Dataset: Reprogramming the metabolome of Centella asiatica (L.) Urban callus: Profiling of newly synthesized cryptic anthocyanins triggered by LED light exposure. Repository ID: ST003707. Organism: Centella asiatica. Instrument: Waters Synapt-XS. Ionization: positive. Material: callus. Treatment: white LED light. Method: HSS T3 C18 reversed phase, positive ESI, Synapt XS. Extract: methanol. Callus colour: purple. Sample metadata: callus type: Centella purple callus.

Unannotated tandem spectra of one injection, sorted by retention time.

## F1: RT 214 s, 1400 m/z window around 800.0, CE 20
strong (>30%): 205.111 188.088
medium (5-30%): 146.067 205.089 206.115 189.091 189.084

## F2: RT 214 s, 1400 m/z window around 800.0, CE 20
strong (>30%): 205.112 188.086
medium (5-30%): 146.072 206.112 206.128

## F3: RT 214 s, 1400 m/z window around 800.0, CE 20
strong (>30%): 205.111 188.086
medium (5-30%): 205.090 146.066 146.075 206.116

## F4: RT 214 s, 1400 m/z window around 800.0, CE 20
strong (>30%): 205.114 188.086
medium (5-30%): 206.114 146.071 205.089

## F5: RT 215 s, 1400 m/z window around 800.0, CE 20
strong (>30%): 205.111 188.088
medium (5-30%): 146.068 205.087 206.115

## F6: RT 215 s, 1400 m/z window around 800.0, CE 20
strong (>30%): 205.111 188.086
medium (5-30%): 205.080 146.071 206.115

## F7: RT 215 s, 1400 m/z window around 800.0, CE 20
strong (>30%): 205.113 188.086
medium (5-30%): 206.117
weak (<5%): 205.140

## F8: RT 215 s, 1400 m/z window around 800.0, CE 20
strong (>30%): 205.112
medium (5-30%): 188.087 206.119 146.074 206.108

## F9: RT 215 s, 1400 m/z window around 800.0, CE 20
strong (>30%): 205.111 188.088
medium (5-30%): 206.120 206.109

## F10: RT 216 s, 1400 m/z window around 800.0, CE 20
strong (>30%): 205.111 188.089
medium (5-30%): 206.111 205.083 206.120 188.103

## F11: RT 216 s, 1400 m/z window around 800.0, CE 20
strong (>30%): 205.111
medium (5-30%): 188.088 206.119 206.107

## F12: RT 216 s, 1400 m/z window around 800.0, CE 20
strong (>30%): 205.112
medium (5-30%): 188.086 146.074 206.115 249.083 231.062
weak (<5%): 249.073
